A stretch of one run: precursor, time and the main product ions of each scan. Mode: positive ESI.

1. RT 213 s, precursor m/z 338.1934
# M/Z Intensity
1 107.0522 149
2 121.0630 140
3 123.0463 140
4 133.0945 233
5 137.0617 188
6 163.1481 160
7 167.0744 152
8 171.0110 174
9 175.1092 126
10 195.0405 140
11 197.1116 132
12 198.1149 126
13 201.0330 171
14 207.0962 138
15 209.0262 149
16 228.1266 188
17 229.0705 185
18 243.1642 129
19 246.0497 121
20 257.0280 196
21 264.0492 129
22 270.0856 180
23 276.1606 140
24 280.1494 138
25 285.7373 163
26 291.1566 126
27 293.1751 129
28 297.0857 132
29 297.1131 205
30 311.1924 157
31 319.1192 126
32 319.1583 174
33 320.1881 255
34 322.2069 168
35 336.1815 174
36 338.1903 999

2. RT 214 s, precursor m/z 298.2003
# M/Z Intensity
1 83.0831 350
2 109.0992 707
3 121.1002 374
4 125.0966 350
5 129.0817 391
6 130.0593 356
7 139.0754 356
8 153.1273 362
9 155.1109 502
10 162.0403 467
11 163.1125 304
12 187.1459 350
13 189.0975 403
14 194.0643 310
15 196.1359 409
16 205.1643 421
17 212.0869 310
18 215.1962 345
19 216.1216 368
20 218.1929 310
21 223.1653 502
22 239.0943 409
23 239.1230 380
24 239.2401 549
25 240.0770 327
26 241.0977 315
27 243.1270 356
28 251.1559 304
29 252.1904 321
30 257.2444 707
31 263.1390 380
32 281.1951 812
33 282.2095 356
34 291.1463 403
35 296.1988 310
36 298.1992 999

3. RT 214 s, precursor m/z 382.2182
# M/Z Intensity
1 125.0835 87
2 134.0941 85
3 147.0453 100
4 150.1497 90
5 157.0856 82
6 169.0874 93
7 169.1365 92
8 177.0958 88
9 181.0812 78
10 193.1266 103
11 199.1320 132
12 207.0247 80
13 211.0632 224
14 212.0921 80
15 212.1332 84
16 224.0849 88
17 232.1590 92
18 242.1267 85
19 247.2142 85
20 254.1801 88
21 265.1130 84
22 280.1455 111
23 307.1829 134
24 309.2048 107
25 320.1962 81
26 320.2246 82
27 326.2329 88
28 344.1465 87
29 347.1959 81
30 363.1464 90
31 363.2025 125
32 365.2504 81
33 379.7460 96
34 380.2008 391
35 380.7036 78
36 382.2190 999

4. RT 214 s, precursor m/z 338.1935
# M/Z Intensity
1 105.0662 160
2 123.1169 246
3 149.0919 227
4 181.0598 212
5 183.0798 209
6 184.1250 253
7 193.0824 205
8 195.1321 175
9 200.9879 190
10 202.9912 168
11 203.1102 242
12 218.1107 201
13 218.1430 246
14 219.0395 153
15 222.0688 153
16 239.0462 183
17 243.1704 186
18 245.0652 160
19 247.1653 224
20 247.1861 272
21 250.1298 231
22 257.0695 224
23 261.1625 276
24 262.1819 212
25 263.1589 231
26 276.1605 186
27 279.9530 212
28 280.1426 294
29 301.1501 194
30 302.1546 227
31 307.6673 224
32 313.1447 160
33 318.6718 216
34 321.2465 160
35 336.1862 175
36 338.1918 999

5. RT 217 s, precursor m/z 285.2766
# M/Z Intensity
1 91.0560 644
2 100.0752 755
3 101.0241 688
4 105.0763 721
5 107.0933 866
6 114.0964 999
7 128.1032 688
8 133.0624 566
9 137.0943 555
10 139.0519 500
11 147.1176 566
12 149.0918 733
13 155.0985 743
14 156.1004 743
15 161.1304 533
16 162.0655 677
17 171.1410 633
18 179.0723 488
19 184.1708 633
20 211.0689 500
21 219.0277 500
22 226.0713 488
23 228.7876 777
24 240.1786 755
25 241.0328 743
26 247.0891 500
27 251.0991 544
28 256.1522 566
29 267.1222 566
30 267.2635 610
31 269.1616 544
32 269.1848 577
33 276.2265 522
34 277.1492 788
35 283.1554 666
36 283.2692 500

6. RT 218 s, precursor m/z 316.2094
# M/Z Intensity
1 95.0859 670
2 97.1012 473
3 131.0816 368
4 135.0778 394
5 135.1146 388
6 137.0990 447
7 139.1105 453
8 149.0634 394
9 157.1031 506
10 162.1035 401
11 165.0914 342
12 170.0815 355
13 183.1067 342
14 195.1071 348
15 202.1112 427
16 207.1134 460
17 211.0603 348
18 215.0912 440
19 222.0184 348
20 223.1695 894
21 225.1039 401
22 235.0547 381
23 240.1504 434
24 240.1747 388
25 258.1671 342
26 264.1751 408
27 269.2466 408
28 280.1909 361
29 281.0952 440
30 282.2062 408
31 283.1555 394
32 283.1956 401
33 283.9556 381
34 298.2014 999
35 300.2163 342
36 316.2082 519

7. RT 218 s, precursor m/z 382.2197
# M/Z Intensity
1 93.0723 253
2 97.0280 274
3 103.0766 211
4 128.0650 207
5 133.0892 261
6 147.0815 274
7 170.0764 224
8 189.0948 270
9 203.1527 187
10 224.0611 290
11 237.1779 265
12 246.1151 253
13 266.0721 195
14 270.1117 249
15 273.1557 245
16 289.8452 282
17 293.1954 224
18 295.0195 207
19 305.1582 282
20 308.2220 178
21 322.1950 249
22 324.2288 187
23 331.2289 261
24 334.9225 178
25 337.1492 232
26 357.1534 203
27 362.7319 182
28 363.1940 253
29 363.3001 207
30 365.1098 187
31 367.0384 240
32 372.6587 203
33 373.2000 203
34 380.1335 224
35 380.2043 730
36 382.2206 999

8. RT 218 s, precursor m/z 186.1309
# M/Z Intensity
1 89.0450 360
2 99.0635 211
3 108.0563 565
4 109.0609 303
5 123.0551 274
6 127.0882 223
7 127.1039 297
8 128.9552 245
9 139.1082 120
10 139.1270 131
11 145.1030 611
12 151.1160 348
13 163.1154 999
14 163.2065 63
15 164.1145 331
16 167.0950 228
17 171.0968 240

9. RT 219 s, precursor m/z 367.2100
# M/Z Intensity
1 121.0630 184
2 123.1169 167
3 138.0457 163
4 139.0449 122
5 140.0759 224
6 158.1189 200
7 171.0604 232
8 177.1064 175
9 179.0674 236
10 187.1180 253
11 187.1506 188
12 192.1002 163
13 205.0784 253
14 219.9968 281
15 227.0649 159
16 228.1206 290
17 233.1931 208
18 236.1472 216
19 247.0954 155
20 302.1131 167
21 303.1714 200
22 306.2462 188
23 308.1068 241
24 309.1791 130
25 313.2052 135
26 316.1853 212
27 323.6562 188
28 326.1468 192
29 326.2042 184
30 333.1856 130
31 348.2133 188
32 349.2103 236
33 350.2030 204
34 365.1892 143
35 365.2139 236
36 367.2048 999

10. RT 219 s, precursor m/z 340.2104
# M/Z Intensity
1 93.0723 224
2 95.0874 272
3 105.0744 246
4 125.0258 265
5 136.0883 253
6 137.0571 320
7 145.1039 276
8 166.1276 212
9 172.0970 224
10 180.0608 209
11 186.1049 231
12 191.1441 216
13 200.1321 224
14 202.0802 239
15 203.1103 209
16 209.1499 235
17 214.9922 246
18 216.1201 246
19 238.1434 306
20 247.1679 470
21 249.1821 220
22 265.1760 324
23 267.1964 999
24 275.1440 212
25 281.1920 328
26 285.2014 272
27 288.0407 257
28 307.2094 310
29 311.1235 418
30 313.2054 280
31 319.0803 235
32 322.1994 399
33 323.2010 205
34 324.2159 559
35 338.1924 630
36 340.2072 503

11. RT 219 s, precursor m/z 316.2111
# M/Z Intensity
1 85.0628 492
2 95.0816 415
3 125.0937 353
4 142.0524 561
5 145.0273 400
6 149.0973 338
7 158.1190 369
8 175.1435 461
9 177.1620 384
10 179.0697 392
11 181.0545 377
12 182.1288 592
13 195.1016 353
14 205.1609 500
15 214.1418 407
16 223.1717 999
17 224.1773 492
18 230.0405 377
19 230.1611 377
20 233.1051 338
21 239.1631 377
22 240.0894 392
23 244.2319 407
24 252.1905 400
25 253.1417 377
26 257.0855 469
27 259.0497 384
28 262.1821 346
29 270.2099 407
30 280.1628 400
31 280.1946 369
32 289.1011 430
33 298.1986 607
34 299.0972 338
35 299.2003 392
36 300.2198 353

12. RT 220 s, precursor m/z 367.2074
# M/Z Intensity
1 89.0244 121
2 116.0714 173
3 133.0854 117
4 137.0967 97
5 156.0608 106
6 162.0656 143
7 163.1151 108
8 179.0697 108
9 184.0873 104
10 191.1234 136
11 205.0956 283
12 209.1125 115
13 221.0775 132
14 223.1337 147
15 225.1130 136
16 235.8999 106
17 260.1131 110
18 267.1110 117
19 286.0534 104
20 295.0572 121
21 307.1481 97
22 324.2611 149
23 338.1978 143
24 342.1396 99
25 347.1220 154
26 348.1525 106
27 349.2036 121
28 349.2885 125
29 350.1734 115
30 351.2121 102
31 356.1677 147
32 363.3268 119
33 365.1442 138
34 365.1981 128
35 365.2354 112
36 367.2051 999

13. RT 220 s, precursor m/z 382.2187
# M/Z Intensity
1 127.0703 111
2 149.0652 123
3 158.1015 191
4 162.0682 129
5 173.0659 143
6 177.0906 166
7 179.0751 150
8 181.0786 143
9 184.1035 114
10 199.0760 114
11 202.1113 114
12 209.1326 143
13 232.0652 154
14 248.2595 107
15 252.2094 123
16 259.0721 188
17 259.0977 120
18 260.1163 107
19 273.1230 139
20 273.1985 129
21 282.1395 109
22 291.2211 118
23 294.1700 125
24 307.1550 120
25 307.1858 320
26 321.1022 116
27 323.2416 134
28 349.2254 109
29 358.1499 141
30 360.0487 114
31 362.1988 161
32 364.2096 175
33 364.2339 114
34 366.2201 132
35 380.2027 129
36 382.2201 999

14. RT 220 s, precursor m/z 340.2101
# M/Z Intensity
1 101.1020 516
2 109.0629 419
3 121.0717 380
4 135.0027 393
5 138.0644 451
6 171.1060 496
7 172.0995 541
8 173.1335 425
9 175.1092 393
10 177.1302 412
11 182.1126 716
12 193.0658 586
13 198.7983 483
14 200.1310 438
15 203.1045 438
16 211.0921 406
17 211.1471 464
18 229.1246 374
19 230.1308 432
20 231.1755 432
21 247.1699 999
22 249.1811 483
23 251.1149 445
24 256.2000 470
25 267.1968 909
26 271.1812 451
27 279.1021 412
28 279.1984 432
29 286.1844 400
30 288.1046 535
31 289.1720 374
32 300.1087 374
33 306.2113 387
34 324.2097 709
35 324.2330 857
36 340.2072 709

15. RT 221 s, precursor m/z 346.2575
# M/Z Intensity
1 93.0761 191
2 107.0892 205
3 109.0629 154
4 133.0670 148
5 146.9730 145
6 147.1144 124
7 155.1085 210
8 160.1322 234
9 170.1230 118
10 172.1000 148
11 175.1434 121
12 184.1318 178
13 196.1275 137
14 201.1260 162
15 202.0999 156
16 211.1338 213
17 212.1303 121
18 225.0711 159
19 228.1416 234
20 236.0922 127
21 279.0888 167
22 285.1125 127
23 285.2737 194
24 286.0801 124
25 287.0797 127
26 289.0976 164
27 293.2103 210
28 294.2244 129
29 301.0462 145
30 308.1103 170
31 309.2076 121
32 310.2322 127
33 311.2400 237
34 314.1683 151
35 328.1208 143
36 346.2602 999

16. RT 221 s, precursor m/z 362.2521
# M/Z Intensity
1 76.0395 421
2 91.0579 428
3 95.0865 414
4 109.1014 471
5 111.0799 457
6 128.0717 407
7 135.1136 785
8 137.0979 464
9 137.1292 457
10 157.0856 421
11 173.1155 521
12 224.1325 407
13 228.1206 663
14 228.1987 464
15 233.1384 414
16 233.1951 935
17 235.0669 471
18 241.2273 564
19 251.0897 521
20 251.2036 999
21 252.2061 400
22 266.0980 442
23 297.0787 407
24 303.1091 471
25 303.1956 806
26 319.1405 407
27 325.2211 692
28 326.2345 892
29 327.0989 450
30 342.2206 442
31 343.1789 528
32 343.2304 606
33 344.2612 749
34 354.2064 507
35 360.1919 528
36 360.2937 442

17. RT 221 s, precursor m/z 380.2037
# M/Z Intensity
1 111.0443 252
2 123.0463 252
3 147.0405 183
4 149.1356 227
5 153.0454 235
6 165.1220 219
7 172.1099 199
8 189.0784 252
9 202.1049 463
10 204.1030 223
11 208.0959 272
12 209.0980 191
13 227.0349 240
14 241.0791 252
15 243.1735 191
16 263.0776 211
17 268.1906 211
18 275.1340 191
19 320.1891 292
20 322.1593 317
21 334.1261 244
22 334.1516 219
23 335.2827 219
24 345.1614 199
25 346.1705 272
26 347.1403 195
27 352.2261 231
28 362.1895 581
29 363.1835 366
30 363.2394 187
31 364.1932 231
32 364.2340 219
33 369.2699 215
34 378.2095 203
35 378.6968 195
36 380.2052 999

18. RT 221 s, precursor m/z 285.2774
# M/Z Intensity
1 84.9619 464
2 85.0627 385
3 93.0684 314
4 97.0633 293
5 107.0851 285
6 110.0722 300
7 119.0481 314
8 121.0389 392
9 121.0739 328
10 161.0144 328
11 165.0862 314
12 165.1245 457
13 169.1236 378
14 181.0812 378
15 188.9909 357
16 207.0762 464
17 209.1124 285
18 211.0661 442
19 222.1132 364
20 225.1009 357
21 225.1486 293
22 227.1228 385
23 240.1663 293
24 243.2355 400
25 245.0764 706
26 247.2361 293
27 249.1529 450
28 251.1968 378
29 255.1096 628
30 266.2667 428
31 267.1660 392
32 269.0280 407
33 269.1357 285
34 269.8177 342
35 274.1094 485
36 285.2737 999

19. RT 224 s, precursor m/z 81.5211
# M/Z Intensity
1 79.0170 999
2 79.0753 897

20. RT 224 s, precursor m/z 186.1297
# M/Z Intensity
1 83.0469 290
2 95.0835 231
3 116.9726 310
4 121.1002 251
5 125.9835 295
6 127.0912 276
7 128.0959 556
8 138.0387 295
9 138.9652 236
10 145.0128 118
11 145.1024 999
12 160.0950 172
13 163.1147 778
14 163.9388 177
15 164.1196 305
16 167.0641 133
17 167.1035 423
18 169.1228 610
19 175.0750 300
20 181.1187 364
21 186.1308 409

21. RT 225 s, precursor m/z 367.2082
# M/Z Intensity
1 115.0710 79
2 123.1235 114
3 132.1055 127
4 133.0762 76
5 178.1185 101
6 180.1033 123
7 182.1072 92
8 195.0931 79
9 202.1055 79
10 215.1057 112
11 215.1261 81
12 233.1110 77
13 251.0550 98
14 253.0401 112
15 263.2033 83
16 265.9877 107
17 269.1030 77
18 269.1878 114
19 275.1714 192
20 287.1571 81
21 292.1342 76
22 294.2107 94
23 309.1720 100
24 311.7010 101
25 321.0968 87
26 331.2179 94
27 333.1964 100
28 333.2617 96
29 348.2041 88
30 349.2251 85
31 351.2305 94
32 351.2640 81
33 365.1662 131
34 365.1983 111
35 365.2313 114
36 367.2060 999

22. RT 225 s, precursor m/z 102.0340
# M/Z Intensity
1 79.0201 999
2 88.0236 900
3 90.9991 740
4 91.0313 579
5 100.0314 715

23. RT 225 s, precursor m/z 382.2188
# M/Z Intensity
1 89.0600 238
2 115.0646 242
3 142.0854 246
4 143.0944 170
5 151.0744 166
6 173.1024 265
7 176.0681 201
8 184.1681 220
9 196.0663 223
10 200.1263 170
11 205.9847 197
12 211.0974 325
13 213.1014 220
14 217.1106 227
15 219.0954 212
16 239.0891 166
17 243.0928 231
18 245.1896 291
19 249.0838 193
20 250.1172 182
21 265.1648 197
22 273.1754 166
23 305.2137 189
24 307.1928 174
25 313.2016 201
26 324.1964 166
27 336.2043 193
28 345.1798 197
29 346.2444 189
30 347.2366 212
31 363.2621 201
32 364.2596 182
33 365.1628 189
34 380.1978 227
35 380.4436 212
36 382.2193 999

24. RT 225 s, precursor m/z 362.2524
# M/Z Intensity
1 76.0395 717
2 81.0766 756
3 97.0632 897
4 99.1169 935
5 107.0480 679
6 109.1024 730
7 115.0774 768
8 121.1007 756
9 122.1108 704
10 125.0657 833
11 127.1151 871
12 131.0884 679
13 142.0475 730
14 143.1086 781
15 149.8453 666
16 159.1179 999
17 165.1271 794
18 172.0942 730
19 175.0750 704
20 177.1672 692
21 193.0768 666
22 201.1147 704
23 202.0785 666
24 205.0613 717
25 215.1885 935
26 249.1882 730
27 254.1695 807
28 263.1002 884
29 263.1969 679
30 304.0478 743
31 325.2231 756
32 329.2027 819
33 342.0363 679
34 342.2313 756
35 360.1880 807
36 360.2333 679

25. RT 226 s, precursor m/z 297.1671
# M/Z Intensity
1 86.1055 88
2 99.0872 102
3 101.0241 91
4 111.1176 94
5 131.1066 101
6 139.1152 113
7 146.0417 88
8 146.0609 159
9 146.1186 82
10 155.0441 87
11 179.0856 79
12 181.0892 79
13 183.1497 110
14 188.9882 82
15 199.1488 94
16 205.1565 84
17 207.0390 116
18 213.1711 113
19 217.1487 82
20 221.1069 93
21 222.0599 113
22 225.1226 90
23 236.1655 97
24 237.0722 210
25 237.1228 85
26 239.2352 88
27 248.1497 97
28 256.2764 99
29 257.0663 90
30 257.2484 249
31 258.2502 131
32 272.1315 84
33 279.1591 215
34 281.2218 99
35 295.2039 85
36 297.1653 999

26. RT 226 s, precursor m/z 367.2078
# M/Z Intensity
1 87.0694 170
2 97.1044 158
3 105.0560 155
4 130.1568 152
5 136.9337 170
6 143.0849 161
7 151.0768 189
8 157.0856 192
9 171.1046 158
10 172.0969 155
11 191.1451 170
12 192.1057 207
13 193.9979 186
14 207.1334 161
15 208.1303 161
16 209.1009 170
17 223.0920 182
18 247.1548 229
19 250.0858 235
20 253.0435 306
21 254.0565 161
22 255.0462 176
23 269.0052 182
24 274.2082 152
25 279.0921 176
26 288.1452 170
27 303.1956 173
28 312.1646 207
29 325.1817 176
30 339.2295 164
31 349.1487 170
32 351.2662 291
33 352.1925 173
34 365.1487 176
35 365.2212 179
36 367.2072 999

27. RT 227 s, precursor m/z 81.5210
# M/Z Intensity
1 79.0187 999

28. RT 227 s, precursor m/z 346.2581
# M/Z Intensity
1 85.0645 350
2 91.0598 299
3 95.0912 395
4 143.0944 363
5 144.1069 344
6 150.0669 299
7 155.1066 407
8 160.1327 776
9 162.0681 325
10 163.1125 375
11 191.0738 369
12 193.1200 325
13 195.1348 496
14 202.1132 331
15 207.1077 337
16 217.0286 433
17 225.0800 337
18 231.0728 344
19 235.0974 305
20 242.1855 426
21 249.1466 363
22 250.1644 414
23 258.1064 433
24 263.1615 299
25 274.1061 312
26 275.2132 426
27 287.1673 331
28 290.1532 401
29 299.0902 369
30 309.2000 318
31 327.1061 325
32 327.2017 363
33 333.1674 426
34 337.7006 477
35 340.6884 299
36 346.2617 999

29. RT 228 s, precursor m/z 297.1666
# M/Z Intensity
1 87.0471 100
2 89.0614 106
3 99.0813 93
4 103.0786 118
5 111.0841 136
6 123.0860 128
7 131.0520 138
8 131.0838 100
9 137.1315 132
10 139.0519 95
11 143.1063 104
12 149.0263 93
13 167.1052 104
14 170.0634 142
15 176.9874 93
16 193.0548 118
17 207.0304 144
18 223.0594 112
19 223.1782 130
20 226.0654 102
21 230.0404 124
22 235.0852 138
23 239.2342 211
24 240.1633 95
25 241.1347 112
26 247.0611 99
27 247.1423 160
28 257.2433 175
29 258.2579 102
30 278.1099 112
31 279.1537 156
32 280.1598 100
33 281.2151 120
34 290.0889 114
35 295.1561 112
36 297.1677 999

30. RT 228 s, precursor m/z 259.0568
# M/Z Intensity
1 81.0158 458
2 91.0560 297
3 124.9880 303
4 125.0969 554
5 127.0748 432
6 136.1184 329
7 137.0943 367
8 153.0848 348
9 155.1060 406
10 157.1031 406
11 162.1404 393
12 167.1129 361
13 173.1181 425
14 177.1487 335
15 179.1734 438
16 183.1013 451
17 183.1309 387
18 186.1267 329
19 187.1098 316
20 189.1249 348
21 193.1625 638
22 194.1557 342
23 200.1292 361
24 207.1019 367
25 212.1245 470
26 215.0679 451
27 217.0784 561
28 219.0984 297
29 221.1552 973
30 225.0442 309
31 225.1278 361
32 238.1157 322
33 239.0861 432
34 257.1109 290
35 257.2468 380
36 259.0545 999

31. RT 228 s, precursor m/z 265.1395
# M/Z Intensity
1 81.0731 328
2 83.0849 258
3 85.0664 300
4 89.0581 263
5 99.0753 178
6 111.1134 197
7 121.0674 131
8 124.1071 281
9 138.0620 310
10 146.1018 164
11 148.9754 253
12 159.1154 291
13 165.0990 122
14 167.0718 258
15 173.0580 155
16 193.0824 160
17 194.1170 206
18 203.0733 333
19 205.0898 342
20 207.0962 436
21 211.0546 235
22 217.1106 239
23 219.1366 375
24 221.1483 169
25 223.1425 249
26 228.1326 136
27 229.1246 244
28 229.1457 164
29 247.1439 277
30 247.1736 272
31 248.0933 169
32 248.1215 202
33 248.1622 211
34 249.1401 263
35 256.1172 230
36 265.1395 999

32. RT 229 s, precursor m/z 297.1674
# M/Z Intensity
1 95.0854 150
2 97.1083 177
3 98.0589 171
4 99.0536 130
5 107.0830 119
6 114.1049 171
7 119.0915 144
8 128.1055 128
9 131.0474 119
10 149.1283 123
11 159.1355 141
12 163.0719 117
13 176.0655 159
14 191.0985 119
15 193.0935 153
16 195.0654 126
17 207.0447 112
18 213.0928 139
19 220.1089 135
20 221.1454 123
21 225.0532 130
22 225.1137 175
23 227.1428 164
24 236.1656 119
25 236.8718 186
26 237.0740 141
27 237.2208 112
28 240.0431 117
29 256.0218 128
30 257.1523 130
31 257.2455 229
32 263.1637 146
33 271.7938 144
34 279.1559 290
35 295.2381 130
36 297.1691 999

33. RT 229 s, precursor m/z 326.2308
# M/Z Intensity
1 90.0534 455
2 91.0522 910
3 109.1009 821
4 120.0872 462
5 123.1189 582
6 125.0991 447
7 131.0838 418
8 135.1159 425
9 145.0990 418
10 147.1176 447
11 170.1179 462
12 171.0838 395
13 187.1506 649
14 193.1326 485
15 207.1019 470
16 208.1447 388
17 210.9217 440
18 234.1565 537
19 240.1583 470
20 251.1977 634
21 252.1683 545
22 253.1700 440
23 256.1746 477
24 267.1206 418
25 267.1542 552
26 271.1060 492
27 280.2359 432
28 285.0522 477
29 285.2775 999
30 286.2899 507
31 291.2064 485
32 308.2185 552
33 309.1546 545
34 324.1365 418
35 324.2197 477
36 326.2285 418

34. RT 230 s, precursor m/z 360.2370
# M/Z Intensity
1 76.0447 958
2 85.0279 958
3 86.1000 874
4 97.1044 805
5 99.0773 944
6 109.1003 805
7 113.0920 749
8 114.9879 846
9 121.0608 860
10 122.1065 902
11 123.0419 791
12 123.0838 846
13 137.0589 874
14 138.0971 805
15 146.0658 763
16 160.8757 763
17 185.0298 860
18 224.1266 819
19 230.1389 777
20 231.1483 874
21 245.1399 777
22 251.2000 777
23 256.1625 777
24 258.0458 860
25 260.1451 833
26 267.2311 971
27 269.0998 722
28 271.1584 916
29 281.1718 944
30 285.1730 902
31 306.2010 874
32 312.1471 708
33 327.1924 791
34 327.2392 930
35 336.1133 999
36 341.1363 846

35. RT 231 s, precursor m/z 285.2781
# M/Z Intensity
1 81.0749 530
2 85.1031 408
3 86.0834 517
4 95.0835 360
5 99.0754 285
6 107.0810 333
7 117.0888 408
8 121.0390 347
9 125.9634 367
10 149.1322 408
11 165.0888 326
12 171.1042 421
13 175.1145 313
14 192.0782 408
15 201.1261 326
16 203.1102 394
17 204.9931 415
18 209.0894 279
19 212.1014 387
20 214.0719 496
21 216.0925 313
22 222.1547 469
23 226.0864 476
24 229.1487 285
25 240.1510 679
26 243.0280 326
27 249.1773 292
28 251.0583 367
29 254.1548 353
30 259.2096 360
31 264.1138 394
32 266.1597 428
33 268.2014 442
34 269.2499 306
35 270.1445 367
36 285.2763 999

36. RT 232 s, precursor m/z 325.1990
# M/Z Intensity
1 91.0567 160
2 107.0836 142
3 109.0692 147
4 125.1344 127
5 128.0650 149
6 135.1136 214
7 139.0543 140
8 149.1268 234
9 151.1160 147
10 153.0897 211
11 156.1079 156
12 158.0914 142
13 161.1356 156
14 163.0770 149
15 165.1303 131
16 167.1747 131
17 173.1339 149
18 195.0349 147
19 205.1969 216
20 206.1218 140
21 214.0137 131
22 232.1227 156
23 233.1671 142
24 240.1565 311
25 247.1298 145
26 249.1931 363
27 254.1687 176
28 256.0219 151
29 273.1787 136
30 285.2771 309
31 289.1778 131
32 290.2041 136
33 306.1558 191
34 306.2079 136
35 323.1823 180
36 325.1975 999

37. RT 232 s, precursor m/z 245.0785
# M/Z Intensity
1 100.0792 999
2 109.1045 781
3 123.0816 874
4 126.0928 577
5 141.0966 936
6 150.1351 843
7 157.1604 968
8 158.0764 812
9 170.0997 905
10 173.0998 905
11 186.1050 890
12 209.1153 702
13 211.1279 546
14 212.1130 656
15 219.0513 624
16 220.0499 250
17 223.0802 187
18 227.1608 858
19 228.1206 843
20 229.1378 874

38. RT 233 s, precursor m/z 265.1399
# M/Z Intensity
1 105.0316 221
2 107.0481 212
3 115.0775 191
4 133.0991 183
5 135.0766 221
6 137.1292 171
7 143.0944 171
8 145.0631 187
9 146.1042 221
10 149.0264 196
11 155.0639 266
12 155.9887 354
13 159.0828 200
14 167.0282 196
15 173.0606 221
16 173.1025 196
17 189.1167 204
18 190.0607 258
19 191.0711 237
20 192.0699 233
21 195.0766 187
22 198.1709 304
23 203.0704 270
24 204.1741 162
25 205.0874 999
26 207.1306 158
27 211.0603 221
28 212.1448 250
29 213.1595 171
30 217.0905 250
31 217.1136 179
32 219.0660 162
33 231.1302 187
34 247.1673 96
35 248.1216 354
36 265.1398 641

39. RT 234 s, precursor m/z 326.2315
# M/Z Intensity
1 86.0959 331
2 91.0549 347
3 107.0871 673
4 119.0853 419
5 121.1029 326
6 133.0991 580
7 144.1117 336
8 147.1152 523
9 151.1135 357
10 163.1059 316
11 176.0892 326
12 198.1066 321
13 209.0865 414
14 209.1498 311
15 215.1801 720
16 216.1868 352
17 233.1939 502
18 240.1566 771
19 251.1716 409
20 251.2022 311
21 254.1764 424
22 265.1098 331
23 267.2622 766
24 268.0898 326
25 279.2350 326
26 285.2769 725
27 286.2753 347
28 302.1235 316
29 304.0964 326
30 308.1522 482
31 308.2212 911
32 309.1162 316
33 309.2001 321
34 309.2286 668
35 324.1845 487
36 326.2287 999

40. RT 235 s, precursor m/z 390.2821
# M/Z Intensity
1 107.0913 845
2 116.0199 782
3 149.0247 782
4 169.0797 717
5 198.1457 782
6 211.1412 628
7 221.1158 653
8 221.1572 743
9 223.1069 692
10 229.0735 628
11 230.1399 666
12 234.0652 717
13 235.0883 653
14 243.2138 999
15 254.0914 730
16 261.2204 692
17 262.2206 692
18 267.1043 705
19 269.1063 871
20 273.1415 717
21 277.1030 666
22 279.1619 845
23 279.2291 820
24 291.1090 641
25 293.2193 909
26 309.1127 769
27 310.2217 922
28 312.0874 743
29 346.1151 832
30 352.2560 679
31 353.1857 692
32 354.2631 909
33 355.2549 756
34 363.2243 717
35 366.0678 832
36 388.1941 935

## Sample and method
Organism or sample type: Homo sapiens
MS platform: maXis
Preparation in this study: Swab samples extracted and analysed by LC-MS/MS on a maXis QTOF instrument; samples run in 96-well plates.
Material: skin of right hand
Study: Amazon skin and environmental samples
Accession: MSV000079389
